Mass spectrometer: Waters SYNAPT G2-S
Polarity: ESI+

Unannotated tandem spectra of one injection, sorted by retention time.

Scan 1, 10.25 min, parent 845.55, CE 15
strong (>30%): 840.65 158.67 675.37 221.18 407.46 647.38 759.73 227.88 783.33 630.09 524.79 84.08 838.83 553.60 702.39
medium (5-30%): 830.61 830.45 685.05 691.03 674.59 811.89 630.22 555.79 704.39 641.86 556.28 830.66 775.17

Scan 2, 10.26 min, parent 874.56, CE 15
strong (>30%): 311.14 869.99 709.71 853.45 861.90 721.37 773.76 870.79 414.73 535.00 866.81 696.38 152.99 716.91 672.36 249.11 860.77 110.07 864.04 874.36 737.93 197.12 716.17 754.72 129.10 722.88 86.10 798.11

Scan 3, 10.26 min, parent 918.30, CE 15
strong (>30%): 773.66 346.00 856.60 874.72 911.65 876.36 799.65 844.59 691.76 843.61 755.22 859.73 118.98 909.21 853.38 467.71 908.00 743.12 865.05
medium (5-30%): 782.67 644.34 817.80 873.75 696.67 422.19 783.43 849.33 842.00

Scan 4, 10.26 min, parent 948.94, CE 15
strong (>30%): 167.95 841.70 919.23 919.35 917.32 946.87
medium (5-30%): 553.26 945.88 661.66 547.87 758.05 851.46 931.49 947.04 451.75 903.46 102.05 880.65 696.22 602.28 65.55 937.80 602.94 630.83 929.44 310.45 922.21 879.42

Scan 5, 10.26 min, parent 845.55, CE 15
strong (>30%): 157.32 740.88
medium (5-30%): 761.65 657.07 789.39 821.46 730.78 761.71 790.42 724.96 541.26 679.99 834.96 129.10 566.30 788.87 786.14 797.42 808.75 152.15 777.22 434.26 839.42 716.36 722.38 433.23 695.38 68.05

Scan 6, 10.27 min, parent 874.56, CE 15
strong (>30%): 835.06 817.79 120.08 846.37 679.57 223.38 857.70 867.34 774.17 817.46 86.10 215.10 642.04 707.64 752.52 70.06 649.10 837.43 865.19 863.24 810.72 805.45 91.05 421.74 764.89 212.06 376.70 382.07

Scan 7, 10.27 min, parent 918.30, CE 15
strong (>30%): 874.51 822.20 696.54 742.78 876.59 693.33 684.62 905.09 809.03 830.07 120.08 841.02 84.08 183.11 847.44 897.27 781.22 70.06 129.10 912.70 696.04 419.11 136.07
medium (5-30%): 896.78 900.61 415.23 828.94 872.45

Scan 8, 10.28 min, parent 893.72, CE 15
strong (>30%): 842.00 148.86 54.63 855.44 62.79 892.00 797.65 80.45 892.05 96.69 634.54 124.88 82.46 843.70 85.48 806.60 412.14 67.79 804.85 858.27 814.99 110.55 73.79 825.38
medium (5-30%): 858.82 79.43 372.21 740.96

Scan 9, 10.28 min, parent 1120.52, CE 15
strong (>30%): 157.34 448.53 1117.27 784.65 794.78 1005.13 873.85 838.42 993.38 1025.90 1092.85 1031.11 1059.01 589.32 959.99 1089.06 963.59 1064.20 982.11 1019.54 1045.63 1064.24 1118.45 1094.22 516.15 452.25 884.20 861.13

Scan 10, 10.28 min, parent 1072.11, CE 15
strong (>30%): 542.41 1010.73 1029.80 215.95 842.10 1041.88 861.56 812.61 792.47
medium (5-30%): 926.48 857.02 1039.27 1031.73 230.64 791.74 1047.35 846.93 578.24 973.20 638.36 919.24 418.59 538.56 842.39 847.31 903.94 953.68 984.08

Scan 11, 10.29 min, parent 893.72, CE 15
strong (>30%): 813.07 845.22 769.03 893.84 894.09 808.05 893.80 855.62 879.50 889.67 809.19 829.72 883.40
medium (5-30%): 703.19 802.92 720.39 877.66 855.80 859.59 757.26 86.10 713.32 867.20 136.07 572.45 734.77 885.90 120.08

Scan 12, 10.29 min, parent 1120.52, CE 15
strong (>30%): 200.86 896.32 974.41 1074.72 1103.73 704.69 1015.51 1031.36 806.11 972.14
medium (5-30%): 536.28 310.90 872.93 905.04 129.10 882.42 951.71 993.33 740.79 1101.24 1077.56 1052.72 1014.18 605.36 1102.91 673.00 842.43 750.20

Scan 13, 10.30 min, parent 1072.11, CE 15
strong (>30%): 854.11 140.77 1015.74 1066.38 815.05 1041.92 1070.38 1002.57 594.57 761.39 111.06 835.20 911.33 631.67 818.62 803.59 1052.02
medium (5-30%): 1047.69 976.25 719.21 994.96 993.84 591.71 959.52 980.52 727.42 934.46 321.13

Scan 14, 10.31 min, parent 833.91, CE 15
strong (>30%): 831.55 53.23 84.22 69.45 823.75 90.84 822.02 54.39 830.30 97.07 803.59 55.32 521.78 167.77 86.18 86.88 78.83 58.88 798.60 134.09 558.94 57.54 834.07 815.33 168.23
medium (5-30%): 95.54 74.21 426.59

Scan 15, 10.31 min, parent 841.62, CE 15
strong (>30%): 111.64 680.35 94.76 801.41 827.56 709.49 639.94 779.42 797.56 772.65 793.91 746.74 776.90 816.23 780.24 791.96 806.22 699.44 615.23 779.79 804.88 628.57 805.04
medium (5-30%): 372.09 833.64 86.10 129.10 696.40

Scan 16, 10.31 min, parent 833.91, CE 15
strong (>30%): 761.51 321.47
medium (5-30%): 699.81 827.36 110.07 749.18 771.17 777.70 721.55 803.03 622.07 799.93 813.45 788.09 395.20 828.17 129.10 571.86 822.02 474.61 729.14 745.50 761.26 696.18 84.08 328.84 816.05 825.27

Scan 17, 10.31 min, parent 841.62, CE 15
strong (>30%): 775.95 683.14 809.06 644.66 129.10 686.85 87.06 841.79 775.60 765.95 656.29 777.40
medium (5-30%): 799.33 718.52 689.47 832.42 827.83 841.83 653.85 717.93 599.31 183.15 695.10 645.91 650.34 673.82 719.03 617.30

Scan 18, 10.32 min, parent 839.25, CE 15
strong (>30%): 107.45 811.09 71.22 780.01 95.32 82.60 721.16 130.70 832.02 189.59 821.23 767.32 785.57 122.90 781.98 77.01 800.09 79.79 109.39 831.87 50.04 64.79 88.31 831.56 84.04 104.86 66.39 457.25

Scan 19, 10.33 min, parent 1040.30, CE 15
strong (>30%): 921.32 165.62 803.41 957.45 1019.67 1021.20 989.45 959.58 998.87 928.50 793.95 167.76 1026.56 352.52 245.71 1012.51 739.87 784.99 851.90 946.00 1010.65 957.88
medium (5-30%): 929.54 984.36 1000.75 644.67 662.73 182.69

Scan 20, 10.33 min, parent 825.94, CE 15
strong (>30%): 404.85 340.18 385.81
medium (5-30%): 697.58 787.62 687.89 777.86 70.06 208.03 578.31 642.98 778.61 574.45 782.40 784.41 794.74 702.12 439.21 652.62 706.03 735.36 774.72 218.09 689.69 713.39 137.08 612.35 817.19

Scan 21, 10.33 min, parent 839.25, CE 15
strong (>30%): 670.12 837.08 829.95 591.88 794.60 563.78 830.80 812.43 574.85 602.81 680.33 91.05 799.08 120.08 746.45 84.04 801.76 748.91 453.27
medium (5-30%): 234.60 203.10 791.55 820.13 244.09 335.04 693.71 813.68 245.13

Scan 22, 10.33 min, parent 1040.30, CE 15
strong (>30%): 337.40 1024.98 617.63 897.84 992.77 961.43 503.29 884.27 986.83
medium (5-30%): 732.06 993.26 939.75 281.58 842.73 944.79 941.64 814.66 230.06 730.72 1006.36 1034.91 849.83 449.22 947.48 990.59 1040.48 227.07 551.27

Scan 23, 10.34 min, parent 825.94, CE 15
strong (>30%): 807.56 775.68 758.42 453.88 825.72 777.17 378.32 786.24 129.06 132.10 800.46 601.08 799.25 587.36 672.00 593.31
medium (5-30%): 527.52 775.14 338.09 819.71 825.56 86.10 179.58 794.74 347.72 70.06 635.28 523.82

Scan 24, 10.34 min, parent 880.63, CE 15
strong (>30%): 782.20 855.75 760.55 823.85 879.00 56.33 863.34 73.90 312.45 824.08 101.26 801.53 864.15 765.45
medium (5-30%): 852.71 291.03 814.81 165.17 102.12 70.80 428.76 872.99 109.68 862.39 77.74 51.54 177.72 868.99

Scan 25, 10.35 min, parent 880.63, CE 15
strong (>30%): 870.44 269.96
medium (5-30%): 840.94 847.53 863.64 835.87 870.03 659.06 853.94 751.59 831.83 778.41 694.19 813.83 866.03 880.23 270.35 637.74 847.81 136.07 828.01 810.51 693.86 765.12 756.21 876.46 823.86 703.38

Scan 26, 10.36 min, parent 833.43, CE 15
strong (>30%): 807.01 796.46 822.71 68.77 50.76 107.94 550.33 77.91 553.58 209.18 792.97 92.01 55.63 75.11 99.08 833.35 117.24 92.96 118.19 819.87 127.67 187.43 751.48
medium (5-30%): 136.69 96.40 684.54 833.16 828.71

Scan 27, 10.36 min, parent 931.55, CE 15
strong (>30%): 790.76 931.38 834.55 705.70 810.48 713.04 889.20 120.08 884.45 882.46 902.03 549.88 874.35
medium (5-30%): 854.69 745.55 833.43 819.85 873.91 368.25 768.76 86.10 721.93 875.11 750.73 799.24 113.47 785.94 913.56

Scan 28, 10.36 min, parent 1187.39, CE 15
strong (>30%): 131.06 1187.03
medium (5-30%): 1103.08 1155.62 611.14 1184.69 335.68 1119.13 1162.76 771.79 1175.54 1168.94 778.95 1023.29 1047.17 450.04 495.21 79.47 1177.32 925.09 841.68 67.65 166.43 705.37 262.91 1127.49 120.08 973.84

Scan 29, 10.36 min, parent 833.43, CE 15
strong (>30%): 763.98 353.19 751.42 826.00 827.27 812.23 826.40 738.01 826.43 813.22 663.52 691.06 790.42 787.83 754.40 610.52 561.80 546.05 215.04 761.41 284.79 826.09 609.92 693.62 678.34 797.19 186.12 240.10

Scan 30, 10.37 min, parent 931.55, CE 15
strong (>30%): 314.56 811.10 797.55 779.58 742.79 754.48 833.43 786.34 719.40 849.67 129.10 646.61 801.59 837.25 658.10 843.65 518.57 696.83 183.15 720.53 751.46 878.30 846.69 741.65 862.45 477.24 775.06 931.93

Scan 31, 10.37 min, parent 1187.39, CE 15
strong (>30%): 169.04
medium (5-30%): 153.73 1185.67 877.84 1187.31 964.22 984.36 870.43 1185.80 1182.57 68.14 978.90 1179.99 1031.78 1187.36 1039.99 1187.40 1041.47 1156.69 745.85 1137.08 617.04 1078.81 771.58 758.39 996.47 1052.36 1166.43

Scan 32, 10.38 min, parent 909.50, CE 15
strong (>30%): 807.53 834.30 154.40 897.59 765.18 763.12 820.47 834.56 83.61 738.75 877.76 896.80 877.63 865.98 57.21 50.15 54.53 858.26 888.42 881.64 96.62 58.78 101.55 802.63 265.23 887.39 842.51 121.84

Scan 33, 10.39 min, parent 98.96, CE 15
strong (>30%): 72.86 90.43

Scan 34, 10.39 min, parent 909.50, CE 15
strong (>30%): 169.30 619.90 909.69 140.50 893.98 907.18 856.29 815.34 909.45 752.60 889.75 896.82 815.99 824.22 899.49 664.17 784.25 697.90
medium (5-30%): 878.56 169.13 648.36 697.86 115.05 905.73 470.31 796.64 803.36 904.92

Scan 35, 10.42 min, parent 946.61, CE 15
strong (>30%): 920.74 220.14 884.11 394.46 765.05 779.05 825.99 797.80
medium (5-30%): 644.78 827.94 342.13 743.04 827.74 762.87 869.48 684.61 801.76 110.07 936.50 764.39 774.64 532.17 919.93 480.72 547.75 235.10 263.37 181.42

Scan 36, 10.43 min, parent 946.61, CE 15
strong (>30%): 938.88 821.17 916.36
medium (5-30%): 737.36 804.43 878.46 710.08 767.60 801.38 803.92 184.07 676.86 875.46 745.05 621.67 649.35 510.60 686.00 610.69 780.59 859.84 731.87 784.43 814.39 888.45 919.56 755.42 946.97

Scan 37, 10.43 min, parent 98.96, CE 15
strong (>30%): 72.73

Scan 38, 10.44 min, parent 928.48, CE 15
strong (>30%): 879.83 907.09 822.88 923.39 843.36 920.61 923.09 801.78 860.87 911.05 51.32 84.19 82.31 847.74 900.14 893.42 883.21 64.15 300.11
medium (5-30%): 913.63 852.00 808.56 810.94 893.06 129.96 872.83 856.15 84.36

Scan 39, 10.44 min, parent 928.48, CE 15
strong (>30%): 288.76 114.31
medium (5-30%): 782.40 923.03 850.56 925.49 895.47 887.48 744.39 709.22 889.31 917.24 663.34 776.88 902.46 813.91 884.57 368.18 840.61 437.18 724.53 869.46 373.74 904.97 899.44 152.06 120.08 796.88

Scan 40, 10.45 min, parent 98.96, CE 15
strong (>30%): 78.64 67.88
medium (5-30%): 75.94

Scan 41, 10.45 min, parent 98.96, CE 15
strong (>30%): 53.20 62.31 62.23 81.55 60.00 66.58 61.70 89.58 74.32 59.62
medium (5-30%): 60.56 52.78 58.55 74.15 58.98 59.04 61.23 53.38 53.94 85.90 74.99 79.89 50.04 52.02 94.95 59.08
weak (<5%): 75.99 69.94

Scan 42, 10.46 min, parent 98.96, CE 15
strong (>30%): 61.43 92.73 60.18

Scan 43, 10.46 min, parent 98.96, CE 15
strong (>30%): 54.10 59.90 75.24 81.65
medium (5-30%): 71.14 73.19 89.03 77.41 72.04 74.83 55.76 74.59 62.09 54.08 74.33 87.85 69.30 82.21 83.50 73.11 54.44 76.01 88.05 55.97 94.02
weak (<5%): 69.95

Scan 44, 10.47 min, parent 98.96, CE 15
strong (>30%): 90.11

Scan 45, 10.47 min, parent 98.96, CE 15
strong (>30%): 93.82 76.58 59.48 60.88 77.30 73.06 67.07 72.69 51.65 54.93 68.34 59.11 77.52 77.99
medium (5-30%): 69.70 95.76 53.97 74.15 51.01 84.47 66.93 71.67 74.70 56.03 60.07 67.09 64.97 63.08

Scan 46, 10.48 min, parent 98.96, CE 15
strong (>30%): 87.31 61.25 94.12 78.70
medium (5-30%): 64.43 77.43 58.36 52.23 56.64 64.19 90.44 52.10 79.13 82.49 63.04 52.95 73.01 51.51 85.08 89.96 73.80 78.29 73.05
weak (<5%): 56.07 87.93

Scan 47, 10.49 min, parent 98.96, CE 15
strong (>30%): 60.51 59.51

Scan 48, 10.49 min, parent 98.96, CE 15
strong (>30%): 71.68 54.96 50.32 69.59 76.03 66.97 66.62
medium (5-30%): 54.48 63.89 85.24 56.66 63.52 52.07 67.25 93.39 67.32 68.55 78.40 52.51 65.69 68.97 66.26 78.02 65.99 59.05 91.91 85.98 56.07

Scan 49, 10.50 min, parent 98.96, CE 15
strong (>30%): 52.38

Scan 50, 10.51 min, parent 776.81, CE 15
strong (>30%): 50.42 67.03 145.10 58.67 63.63 141.37
medium (5-30%): 59.06 51.56 72.32 752.11 239.32 119.92 367.21 477.46 754.73 64.93 292.88 428.89 766.00 68.77 86.94 188.32 761.66 711.70 405.17 52.80 62.35 66.23

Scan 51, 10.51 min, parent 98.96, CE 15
strong (>30%): 85.90 96.29
